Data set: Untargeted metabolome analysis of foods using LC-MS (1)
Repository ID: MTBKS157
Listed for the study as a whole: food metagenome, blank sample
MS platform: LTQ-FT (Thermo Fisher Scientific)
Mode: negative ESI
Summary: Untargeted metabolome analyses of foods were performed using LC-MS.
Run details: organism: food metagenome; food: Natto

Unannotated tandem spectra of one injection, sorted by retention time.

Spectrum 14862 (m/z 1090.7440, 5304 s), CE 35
380.450, 34%
505.181, 24%
731.453, 18%
1004.880, 34%
1023.626, 23%
1061.838, 76%
1073.893, 100%

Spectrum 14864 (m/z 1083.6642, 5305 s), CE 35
512.658, 13%
646.353, 7%
696.358, 11%
1023.041, 7%
1053.956, 11%
1056.744, 100%
1064.826, 13%
1065.605, 18%

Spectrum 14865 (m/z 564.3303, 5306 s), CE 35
504.420, 10%
505.559, 28%
506.367, 100%

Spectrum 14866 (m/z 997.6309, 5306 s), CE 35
478.419, 100%
605.404, 2%
654.633, 2%
671.594, 1%
714.861, 3%
770.610, 1%
814.616, 1%
888.284, 2%
934.568, 5%
953.671, 2%
967.534, 6%
979.685, 3%

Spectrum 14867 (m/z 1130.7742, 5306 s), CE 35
681.313, 100%
794.889, 58%
819.363, 14%
962.518, 44%

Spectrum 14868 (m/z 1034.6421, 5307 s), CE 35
323.206, 1%
339.274, 4%
452.413, 4%
665.580, 3%
683.531, 1%
692.509, 17%
776.429, 3%
794.565, 3%
859.665, 2%
903.634, 1%
990.740, 1%
998.659, 12%
1016.624, 100%

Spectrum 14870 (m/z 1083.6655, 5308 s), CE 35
339.219, 5%
504.521, 8%
597.062, 7%
678.446, 24%
693.784, 9%
713.659, 9%
726.726, 12%
795.538, 9%
1005.577, 100%
1023.815, 7%
1065.429, 36%
1066.038, 63%

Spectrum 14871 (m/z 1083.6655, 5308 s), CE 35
339.191, 2%
340.382, 7%
365.243, 2%
409.948, 2%
420.225, 3%
452.481, 7%
504.289, 100%
505.810, 2%
564.243, 73%
565.184, 4%
637.736, 3%
683.544, 4%
837.536, 3%
848.339, 6%
865.680, 6%
909.139, 10%
1023.339, 33%
1024.026, 2%
1024.953, 4%
1061.503, 2%
1065.971, 21%
1066.823, 14%

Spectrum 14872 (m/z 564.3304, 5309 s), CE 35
504.346, 7%
505.400, 18%
506.397, 100%

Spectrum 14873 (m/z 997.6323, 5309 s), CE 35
339.386, 1%
453.471, 2%
478.425, 100%
512.658, 4%
536.430, 5%
653.533, 1%
935.751, 2%
953.677, 7%
978.388, 1%
979.602, 13%

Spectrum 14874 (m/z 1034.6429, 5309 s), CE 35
323.234, 1%
339.272, 4%
452.364, 5%
665.559, 2%
683.674, 1%
692.617, 18%
776.593, 3%
790.333, 2%
794.542, 4%
859.562, 2%
903.549, 1%
998.684, 13%
1016.579, 100%

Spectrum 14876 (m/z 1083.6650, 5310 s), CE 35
338.922, 17%
452.456, 33%
605.590, 14%
683.409, 6%
713.530, 7%
787.594, 11%
1023.659, 25%
1065.595, 100%

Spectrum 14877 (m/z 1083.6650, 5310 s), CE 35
338.243, 3%
453.521, 9%
465.484, 2%
470.384, 3%
477.929, 19%
504.526, 100%
505.526, 10%
564.361, 63%
565.449, 7%
713.634, 9%
798.924, 2%
823.712, 8%
843.380, 6%
873.753, 9%
1006.892, 3%
1020.704, 8%
1024.311, 4%
1040.760, 4%
1046.099, 3%
1052.641, 12%
1065.950, 12%
1066.822, 17%

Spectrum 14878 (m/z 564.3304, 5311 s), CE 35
504.414, 12%
505.514, 28%
506.380, 100%

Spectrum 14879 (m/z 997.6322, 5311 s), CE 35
281.246, 8%
478.421, 100%
506.587, 2%
654.504, 2%
766.428, 3%
788.707, 10%
953.432, 3%
968.007, 2%
978.376, 5%
979.278, 5%
980.133, 2%

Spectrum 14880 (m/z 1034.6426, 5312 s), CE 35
339.265, 4%
452.354, 6%
665.495, 2%
683.457, 1%
692.557, 19%
776.632, 3%
790.318, 2%
794.604, 4%
859.488, 2%
903.660, 1%
998.644, 13%
1016.587, 100%

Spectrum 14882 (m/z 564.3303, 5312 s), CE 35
504.364, 100%

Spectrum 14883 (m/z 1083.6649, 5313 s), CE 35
339.383, 7%
415.332, 9%
504.478, 85%
505.363, 38%
564.338, 100%
565.246, 6%
683.669, 6%
752.472, 5%
815.078, 5%
824.668, 4%
830.498, 14%
839.900, 7%
892.482, 4%
964.275, 6%
1002.868, 2%
1004.745, 2%
1023.556, 30%
1024.517, 15%
1040.494, 13%
1050.719, 5%
1052.492, 4%
1066.766, 21%

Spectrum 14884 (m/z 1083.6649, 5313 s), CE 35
447.181, 21%
505.244, 18%
506.585, 26%
564.529, 66%
565.447, 90%
703.411, 21%
726.392, 32%
798.535, 41%
804.384, 21%
805.388, 30%
808.129, 14%
814.364, 30%
824.819, 21%
870.757, 70%
973.848, 18%
1021.645, 51%
1024.354, 73%
1025.813, 15%
1034.704, 35%
1049.811, 29%
1052.703, 28%
1066.574, 100%

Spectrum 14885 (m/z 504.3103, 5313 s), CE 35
224.129, 3%
242.208, 2%
279.298, 100%
280.285, 23%

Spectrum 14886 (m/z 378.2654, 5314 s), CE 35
290.263, 8%
316.304, 6%
334.274, 100%

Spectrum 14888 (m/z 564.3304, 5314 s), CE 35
504.375, 100%

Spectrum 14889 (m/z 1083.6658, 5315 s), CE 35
504.260, 99%
505.263, 48%
564.647, 95%
565.522, 100%
605.208, 62%
728.833, 24%
734.299, 17%
743.386, 12%
779.451, 61%
812.274, 25%
824.590, 32%
828.634, 21%
865.615, 31%
875.579, 31%
1015.224, 51%
1020.693, 42%
1024.276, 29%
1024.910, 30%
1040.553, 21%
1050.670, 44%
1052.687, 29%
1066.346, 40%

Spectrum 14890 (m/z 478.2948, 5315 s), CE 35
195.958, 1%
214.060, 1%
281.268, 100%

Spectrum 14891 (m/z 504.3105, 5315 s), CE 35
224.174, 3%
242.118, 2%
279.289, 100%
280.287, 24%

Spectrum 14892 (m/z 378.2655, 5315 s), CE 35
290.354, 8%
316.355, 6%
334.345, 100%

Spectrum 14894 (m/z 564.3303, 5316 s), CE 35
504.362, 100%

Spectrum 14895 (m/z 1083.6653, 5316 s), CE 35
339.288, 36%
453.683, 58%
486.441, 17%
504.580, 78%
564.633, 24%
565.357, 54%
739.538, 29%
823.729, 14%
843.693, 20%
924.586, 60%
975.477, 47%
985.600, 18%
1024.312, 47%
1040.450, 22%
1041.932, 89%
1064.214, 100%
1066.958, 26%
1067.686, 85%

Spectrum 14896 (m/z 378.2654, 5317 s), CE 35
290.287, 9%
316.259, 6%
334.302, 100%

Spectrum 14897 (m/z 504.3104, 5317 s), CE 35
224.095, 3%
242.125, 2%
279.273, 100%
280.371, 34%

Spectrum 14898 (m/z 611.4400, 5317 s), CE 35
315.308, 19%
343.259, 10%
441.303, 100%
463.420, 10%
497.517, 21%
507.439, 4%
567.596, 52%
581.574, 14%
593.959, 31%

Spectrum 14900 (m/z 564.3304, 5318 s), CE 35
504.363, 100%
505.391, 9%

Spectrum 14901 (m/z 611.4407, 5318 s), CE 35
239.301, 17%
299.303, 40%
331.274, 5%
367.397, 12%
441.383, 100%
454.942, 5%
469.539, 6%
482.098, 3%
496.482, 9%
567.635, 29%
568.371, 9%
580.694, 2%
593.259, 11%

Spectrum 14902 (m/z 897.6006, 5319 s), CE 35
334.219, 15%
378.331, 100%
577.368, 4%
823.388, 1%
829.535, 1%
853.835, 3%
862.301, 3%
865.795, 2%
879.630, 20%
880.863, 5%

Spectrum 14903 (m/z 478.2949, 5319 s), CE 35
196.062, 1%
281.294, 100%

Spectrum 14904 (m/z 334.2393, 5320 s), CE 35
180.168, 14%
185.011, 7%
239.277, 29%
245.300, 5%
246.289, 15%
248.970, 6%
251.049, 7%
259.214, 18%
265.176, 44%
274.344, 6%
288.327, 81%
290.317, 100%
304.225, 30%
305.182, 54%
315.254, 8%
316.196, 45%
318.291, 9%

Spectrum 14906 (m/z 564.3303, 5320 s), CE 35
504.338, 100%
505.405, 4%

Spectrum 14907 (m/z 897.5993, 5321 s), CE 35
279.067, 1%
316.296, 2%
334.281, 18%
378.353, 100%
496.445, 1%
504.289, 4%
666.640, 3%
686.879, 3%
693.358, 1%
879.539, 3%
883.314, 2%

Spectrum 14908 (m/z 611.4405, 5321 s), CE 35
240.950, 1%
285.107, 5%
286.179, 3%
289.342, 4%
299.355, 38%
303.148, 7%
304.126, 2%
369.226, 5%
423.409, 11%
424.706, 1%
427.358, 5%
441.306, 100%
504.341, 4%
507.534, 9%
551.684, 3%
567.511, 27%
575.701, 6%
579.419, 7%
592.791, 10%
593.626, 7%

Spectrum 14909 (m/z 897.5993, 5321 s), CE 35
335.410, 10%
378.296, 100%
379.343, 53%
630.743, 2%
742.445, 2%
761.867, 13%
806.393, 1%
839.754, 2%
854.820, 5%
874.151, 5%
880.769, 4%

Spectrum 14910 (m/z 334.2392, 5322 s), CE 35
168.088, 5%
169.973, 5%
194.242, 10%
202.180, 15%
204.245, 15%
239.011, 17%
246.227, 14%
265.197, 30%
288.746, 10%
290.336, 50%
304.327, 18%
313.203, 2%
316.309, 100%

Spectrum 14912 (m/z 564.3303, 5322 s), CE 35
504.398, 100%
505.363, 3%

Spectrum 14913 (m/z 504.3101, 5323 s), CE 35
224.086, 2%
242.077, 2%
279.255, 100%

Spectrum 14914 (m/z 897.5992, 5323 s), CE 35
316.015, 2%
334.253, 20%
378.339, 100%
504.123, 1%
577.101, 2%
670.574, 2%
772.713, 2%
879.622, 2%
882.997, 2%

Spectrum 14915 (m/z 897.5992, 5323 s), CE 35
291.170, 1%
334.307, 26%
378.336, 100%
379.259, 57%
504.432, 1%
507.055, 1%
556.323, 1%
576.374, 1%
600.281, 3%
631.514, 4%
638.541, 1%
710.974, 2%
769.541, 1%
783.932, 2%
808.065, 2%
839.257, 1%
853.982, 3%
889.055, 2%

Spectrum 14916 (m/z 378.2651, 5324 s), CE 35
290.341, 10%
316.349, 5%
317.326, 2%
334.334, 100%
335.302, 45%

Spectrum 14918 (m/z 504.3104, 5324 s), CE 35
224.173, 3%
242.111, 1%
279.290, 100%

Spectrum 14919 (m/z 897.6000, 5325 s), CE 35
316.347, 11%
334.309, 15%
374.181, 1%
378.356, 100%
379.361, 76%
457.275, 1%
494.114, 2%
504.689, 4%
505.527, 1%
638.831, 7%
710.161, 4%
883.927, 6%

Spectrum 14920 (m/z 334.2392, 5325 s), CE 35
110.069, 6%
161.943, 4%
177.099, 3%
204.999, 18%
219.180, 4%
222.239, 6%
232.214, 11%
233.273, 100%
246.274, 13%
265.258, 56%
278.251, 10%
288.286, 58%
303.995, 7%
316.275, 72%

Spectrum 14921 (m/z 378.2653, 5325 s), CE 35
290.325, 9%
316.351, 6%
334.322, 100%
335.263, 32%

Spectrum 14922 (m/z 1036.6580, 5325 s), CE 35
323.244, 2%
339.329, 4%
452.386, 8%
665.539, 2%
683.460, 1%
694.520, 21%
776.650, 3%
792.420, 1%
794.618, 3%
861.644, 2%
905.481, 1%
956.792, 1%
999.578, 1%
1000.655, 15%
1017.979, 15%
1018.640, 100%

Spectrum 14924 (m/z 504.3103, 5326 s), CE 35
224.086, 2%
242.197, 2%
279.257, 100%

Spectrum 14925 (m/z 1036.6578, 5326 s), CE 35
339.280, 3%
452.437, 6%
665.410, 2%
693.894, 1%
694.596, 17%
776.505, 3%
792.522, 1%
794.480, 3%
861.646, 2%
1000.539, 14%
1018.563, 100%

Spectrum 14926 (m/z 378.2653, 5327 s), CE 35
290.337, 9%
316.370, 5%
317.356, 3%
334.340, 100%
335.305, 42%

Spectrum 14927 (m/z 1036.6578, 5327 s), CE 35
323.246, 1%
339.342, 5%
452.411, 9%
453.451, 3%
665.490, 2%
683.597, 1%
694.610, 20%
695.553, 9%
776.487, 3%
777.583, 2%
792.575, 2%
794.511, 3%
795.494, 2%
861.684, 2%
862.656, 1%
905.615, 1%
1000.633, 12%
1001.715, 8%
1018.667, 100%
1019.624, 57%

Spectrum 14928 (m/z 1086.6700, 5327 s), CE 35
373.244, 10%
504.438, 17%
565.385, 5%
587.514, 9%
626.152, 25%
728.219, 6%
786.501, 9%
952.481, 12%
1004.843, 27%
1022.747, 100%
1050.070, 5%
1053.653, 13%
1068.723, 64%

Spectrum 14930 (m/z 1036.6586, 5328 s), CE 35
323.311, 1%
339.345, 4%
452.342, 8%
665.534, 2%
683.565, 1%
694.552, 21%
776.561, 3%
792.593, 2%
794.552, 5%
861.522, 2%
1000.605, 14%
1018.024, 13%
1018.639, 100%

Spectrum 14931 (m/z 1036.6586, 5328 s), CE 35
323.326, 1%
339.340, 4%
452.392, 8%
453.360, 3%
665.499, 2%
683.499, 1%
694.607, 21%
695.597, 7%
776.582, 3%
777.541, 2%
792.504, 2%
794.548, 3%
795.629, 1%
861.673, 2%
1000.695, 11%
1001.708, 7%
1018.598, 100%
1019.638, 55%

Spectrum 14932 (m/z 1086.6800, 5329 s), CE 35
339.204, 8%
672.555, 5%
804.624, 12%
817.560, 32%
826.928, 31%
859.020, 9%
865.462, 10%
968.930, 11%
1004.942, 10%
1022.822, 45%
1042.760, 45%
1068.240, 100%
1068.907, 19%

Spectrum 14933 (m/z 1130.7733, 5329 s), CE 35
610.989, 100%
855.716, 42%
870.330, 29%
1015.890, 21%

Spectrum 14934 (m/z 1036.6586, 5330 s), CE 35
339.272, 3%
340.354, 2%
452.405, 5%
453.429, 6%
454.373, 2%
666.518, 2%
667.506, 1%
694.585, 7%
695.574, 17%
696.571, 8%
777.571, 3%
778.573, 2%
793.599, 2%
794.646, 1%
795.639, 4%
796.414, 2%
862.645, 2%
863.651, 2%
1001.661, 10%
1002.722, 12%
1019.672, 100%
1020.633, 96%

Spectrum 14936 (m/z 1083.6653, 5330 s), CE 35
765.435, 34%
844.196, 16%
851.572, 40%
863.951, 85%
935.635, 31%
1065.510, 100%

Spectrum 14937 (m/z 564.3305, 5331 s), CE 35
504.391, 9%
505.486, 25%
506.394, 100%
